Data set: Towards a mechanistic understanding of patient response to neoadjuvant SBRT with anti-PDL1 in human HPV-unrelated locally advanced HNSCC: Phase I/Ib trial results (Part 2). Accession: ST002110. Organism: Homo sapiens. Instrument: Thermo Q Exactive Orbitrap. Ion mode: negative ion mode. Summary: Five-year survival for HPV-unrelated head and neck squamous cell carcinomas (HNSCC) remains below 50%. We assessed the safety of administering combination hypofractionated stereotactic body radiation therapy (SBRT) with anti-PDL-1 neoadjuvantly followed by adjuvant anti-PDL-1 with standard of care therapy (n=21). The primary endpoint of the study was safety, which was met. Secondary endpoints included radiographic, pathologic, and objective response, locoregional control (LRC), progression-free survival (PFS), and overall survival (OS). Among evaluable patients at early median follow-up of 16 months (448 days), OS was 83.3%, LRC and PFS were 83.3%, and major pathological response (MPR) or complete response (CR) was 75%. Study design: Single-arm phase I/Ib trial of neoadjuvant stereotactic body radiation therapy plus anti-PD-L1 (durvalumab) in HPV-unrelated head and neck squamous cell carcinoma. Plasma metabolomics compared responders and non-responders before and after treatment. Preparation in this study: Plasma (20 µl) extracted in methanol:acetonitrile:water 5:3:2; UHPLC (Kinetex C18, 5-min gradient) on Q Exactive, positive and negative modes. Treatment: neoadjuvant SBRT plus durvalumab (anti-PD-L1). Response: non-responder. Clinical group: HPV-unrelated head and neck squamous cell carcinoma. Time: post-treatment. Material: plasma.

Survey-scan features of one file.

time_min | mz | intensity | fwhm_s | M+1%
1.72 | 138.055 | 1.0e4 | 4 | -
1.72 | 131.070 | 6.9e4 | 2 | -
1.72 | 164.071 | 6.1e4 | 2 | -
1.72 | 134.046 | 4.6e4 | 2 | -
1.72 | 65.997 | 4.1e4 | 53 | -
1.72 | 145.061 | 3.2e4 | 2 | -
1.72 | 73.015 | 2.6e4 | 43 | -
1.72 | 193.072 | 1.5e4 | 12 | -
1.73 | 204.066 | 1.6e5 | 2 | -
1.73 | 116.049 | 9.4e4 | 2 | -
1.73 | 186.113 | 5.0e4 | 2 | -
1.73 | 215.092 | 2.8e4 | 5 | -
1.73 | 167.034 | 2.2e4 | 2 | -
1.73 | 163.039 | 1.9e4 | 2 | -
1.74 | 262.620 | 1.9e5 | 1 | -
1.74 | 232.059 | 1.7e5 | 1 | -
1.74 | 174.055 | 1.6e5 | 1 | -
1.74 | 218.996 | 1.5e5 | 1 | -
1.74 | 302.660 | 1.1e5 | 1 | -
1.74 | 79.955 | 1.1e5 | 1 | -
1.74 | 233.067 | 1.0e5 | 1 | -
1.74 | 189.112 | 9.3e4 | 3 | -
1.74 | 130.065 | 9.1e4 | 1 | -
1.74 | 245.067 | 8.0e4 | 1 | -
1.74 | 185.081 | 7.6e4 | 4 | -
1.74 | 334.049 | 6.1e4 | 1 | -
1.74 | 261.134 | 6.0e4 | 3 | -
1.74 | 227.092 | 5.9e4 | 3 | -
1.74 | 135.044 | 5.5e4 | 2 | -
1.74 | 242.139 | 4.3e4 | 1 | -
1.74 | 229.107 | 4.2e4 | 3 | -
1.74 | 241.108 | 3.9e4 | 4 | -
1.74 | 112.039 | 3.9e4 | 17 | -
1.74 | 133.039 | 3.6e4 | 7 | -
1.74 | 139.050 | 3.6e4 | 55 | -
1.74 | 495.223 | 3.5e4 | 2 | -
1.74 | 164.045 | 3.3e4 | 52 | -
1.74 | 273.134 | 3.3e4 | 4 | -
1.74 | 100.932 | 3.3e4 | 5 | -
1.74 | 104.024 | 2.9e4 | 22 | -
1.74 | 94.028 | 2.8e4 | 16 | -
1.74 | 122.023 | 2.7e4 | 16 | -
1.74 | 359.134 | 2.6e4 | 1 | -
1.74 | 244.931 | 2.5e4 | 34 | -
1.74 | 259.118 | 2.2e4 | 3 | -
1.74 | 138.018 | 2.1e4 | 5 | -
1.74 | 136.039 | 1.8e4 | 7 | -
1.74 | 143.070 | 1.8e5 | 3 | -
1.74 | 110.035 | 1.7e5 | 22 | -
1.74 | 190.948 | 1.5e5 | 1 | -
1.74 | 123.055 | 1.4e5 | 7 | -
1.74 | 539.249 | 1.3e5 | 2 | -
1.74 | 101.059 | 1.3e5 | 24 | -
1.74 | 69.008 | 1.3e5 | 60 | -
1.74 | 136.050 | 1.2e5 | 52 | -
1.74 | 155.070 | 1.2e5 | 2 | -
1.74 | 185.000 | 1.2e5 | 1 | -
1.74 | 126.994 | 1.1e5 | 1 | -
1.74 | 72.008 | 1.1e5 | 58 | -
1.74 | 148.050 | 9.9e4 | 12 | -
1.74 | 624.338 | 9.4e4 | 1 | -
1.74 | 169.086 | 6.1e4 | 4 | -
1.74 | 151.039 | 5.3e4 | 2 | -
1.74 | 71.012 | 5.1e4 | 22 | -
1.74 | 509.238 | 4.7e4 | 3 | -
1.74 | 98.034 | 4.4e4 | 21 | -
1.74 | 162.066 | 4.3e4 | 4 | -
1.74 | 113.023 | 3.5e4 | 6 | -
1.74 | 92.973 | 3.3e4 | 15 | -
1.74 | 336.658 | 3.1e4 | 1 | -
1.74 | 81.044 | 3.0e4 | 5 | -
1.74 | 111.055 | 2.9e4 | 6 | -
1.74 | 135.055 | 2.9e4 | 7 | -
1.74 | 125.096 | 2.9e4 | 2 | -
1.74 | 181.086 | 2.8e4 | 4 | -
1.74 | 99.007 | 2.7e4 | 15 | -
1.74 | 118.925 | 2.7e4 | 21 | -
1.74 | 141.054 | 2.5e4 | 7 | -
1.74 | 79.029 | 2.5e4 | 15 | -
1.74 | 67.029 | 2.5e4 | 3 | -
1.74 | 193.050 | 2.4e4 | 2 | -
1.74 | 201.077 | 2.3e4 | 4 | -
1.74 | 113.059 | 2.2e4 | 12 | -
1.74 | 111.007 | 1.5e4 | 12 | -
1.75 | 254.994 | 1.7e5 | 1 | -
1.75 | 257.139 | 1.7e5 | 4 | 12
1.75 | 143.106 | 1.3e5 | 24 | -
1.75 | 82.040 | 1.2e5 | 16 | -
1.75 | 151.050 | 1.2e5 | 1 | -
1.75 | 385.169 | 1.1e5 | 3 | 21
1.75 | 258.171 | 1.0e5 | 2 | -
1.75 | 105.044 | 9.6e4 | 7 | -
1.75 | 145.086 | 8.2e4 | 4 | -
1.75 | 309.101 | 7.5e4 | 2 | -
1.75 | 138.066 | 7.1e4 | 5 | -
1.75 | 243.123 | 6.8e4 | 4 | -
1.75 | 123.044 | 6.8e4 | 1 | -
1.75 | 146.986 | 5.3e4 | 1 | -
1.75 | 294.812 | 3.5e4 | 16 | -
1.75 | 156.066 | 3.4e4 | 4 | -
1.75 | 166.061 | 3.0e4 | 22 | -
1.75 | 285.134 | 3.0e4 | 4 | -
1.75 | 160.050 | 3.0e4 | 6 | -
1.75 | 195.102 | 3.0e4 | 3 | -
1.75 | 141.066 | 2.9e4 | 4 | -
1.75 | 149.046 | 2.9e4 | 5 | -
1.75 | 525.270 | 2.9e4 | 2 | -
1.75 | 146.035 | 2.6e4 | 19 | -
1.75 | 139.039 | 2.4e4 | 2 | -
1.75 | 346.993 | 2.4e4 | 24 | -
1.75 | 329.160 | 2.1e4 | 2 | -
1.75 | 158.955 | 1.8e4 | 4 | -
1.75 | 113.988 | 1.8e4 | 15 | -
1.75 | 227.201 | 1.7e4 | 26 | -
1.75 | 125.060 | 1.7e4 | 3 | -
1.75 | 280.622 | 1.8e5 | 2 | 36
1.75 | 541.265 | 1.3e5 | 2 | 27
1.75 | 387.184 | 1.1e5 | 1 | -
1.75 | 153.091 | 6.7e4 | 2 | -
1.75 | 197.081 | 5.1e4 | 3 | -
1.75 | 341.124 | 3.5e4 | 2 | -
1.75 | 162.019 | 3.0e4 | 2 | -
1.75 | 155.107 | 2.9e4 | 4 | -
1.75 | 127.075 | 2.8e4 | 8 | -
1.75 | 377.160 | 2.7e4 | 2 | -
1.75 | 301.165 | 2.4e4 | 6 | -
1.75 | 313.166 | 2.1e4 | 4 | -
1.76 | 331.176 | 1.5e5 | 2 | -
1.76 | 343.139 | 1.3e5 | 2 | -
1.76 | 192.082 | 1.2e5 | 2 | -
1.76 | 383.153 | 1.2e5 | 2 | -
1.76 | 200.128 | 9.3e4 | 2 | -
1.76 | 415.197 | 7.2e4 | 2 | -
1.76 | 215.001 | 5.6e4 | 2 | -
1.76 | 165.054 | 5.0e4 | 3 | -
1.76 | 337.142 | 3.5e4 | 2 | -
1.76 | 229.017 | 3.2e4 | 2 | -
1.76 | 215.009 | 3.1e4 | 15 | -
1.76 | 242.943 | 3.1e4 | 4 | -
1.76 | 213.025 | 2.9e4 | 1 | -
1.76 | 583.312 | 2.7e4 | 2 | -
1.76 | 299.150 | 1.8e4 | 6 | -
1.76 | 172.061 | 1.5e4 | 3 | -
1.76 | 96.044 | 1.5e4 | 12 | -
1.77 | 405.119 | 1.6e5 | 2 | -
1.77 | 259.155 | 1.4e5 | 2 | -
1.77 | 146.960 | 9.7e4 | 3 | -
1.77 | 328.162 | 8.3e4 | 2 | -
1.77 | 271.155 | 8.3e4 | 3 | -
1.77 | 148.039 | 8.3e4 | 2 | -
1.77 | 295.131 | 7.0e4 | 2 | -
1.77 | 511.290 | 5.2e4 | 2 | -
1.77 | 269.140 | 4.6e4 | 4 | -
1.77 | 177.055 | 4.5e4 | 3 | -
1.77 | 227.041 | 3.8e4 | 2 | -
1.77 | 146.922 | 3.4e4 | 4 | -
1.77 | 284.187 | 3.2e4 | 2 | -
1.77 | 178.942 | 2.7e4 | 3 | -
1.77 | 391.176 | 2.5e4 | 2 | -
1.77 | 267.124 | 2.0e4 | 3 | -
1.77 | 222.955 | 1.6e4 | 3 | -
1.77 | 128.070 | 1.5e4 | 4 | -
1.77 | 207.926 | 1.4e4 | 4 | -
1.77 | 158.977 | 1.4e5 | 9 | 12
1.77 | 234.975 | 1.1e5 | 4 | -
1.77 | 172.993 | 1.0e5 | 4 | -
1.77 | 235.973 | 9.0e4 | 3 | -
1.77 | 223.097 | 8.7e4 | 2 | -
1.77 | 455.228 | 7.9e4 | 1 | -
1.77 | 164.926 | 7.7e4 | 3 | -
1.77 | 177.967 | 6.7e4 | 3 | -
1.77 | 203.128 | 5.2e4 | 2 | -
1.77 | 149.936 | 4.9e4 | 3 | -
1.77 | 193.926 | 4.9e4 | 2 | -
1.77 | 163.951 | 4.8e4 | 3 | -
1.77 | 417.213 | 4.7e4 | 2 | -
1.77 | 567.318 | 4.6e4 | 2 | -
1.77 | 236.971 | 3.6e4 | 4 | -
1.77 | 207.941 | 3.5e4 | 4 | -
1.77 | 353.031 | 3.4e4 | 3 | -
1.77 | 192.928 | 3.2e4 | 4 | -
1.77 | 99.044 | 3.0e4 | 11 | -
1.77 | 127.039 | 2.9e4 | 6 | -
1.77 | 342.000 | 2.8e4 | 3 | -
1.77 | 104.952 | 2.5e4 | 11 | -
1.77 | 93.000 | 2.3e4 | 4 | -
1.77 | 349.202 | 2.3e4 | 2 | -
1.77 | 194.923 | 1.6e4 | 3 | -
1.77 | 148.918 | 1.6e4 | 2 | -
1.78 | 179.070 | 1.9e5 | 2 | -
1.78 | 183.102 | 1.7e5 | 3 | -
1.78 | 443.155 | 1.2e5 | 1 | -
1.78 | 627.375 | 8.4e4 | 1 | -
1.78 | 102.955 | 7.8e4 | 16 | -
1.78 | 514.284 | 6.9e4 | 1 | -
1.78 | 465.249 | 6.8e4 | 1 | -
1.78 | 195.065 | 6.0e4 | 2 | -
1.78 | 221.957 | 5.6e4 | 4 | -
1.78 | 117.054 | 4.1e4 | 4 | -
1.78 | 151.075 | 3.8e4 | 1 | -
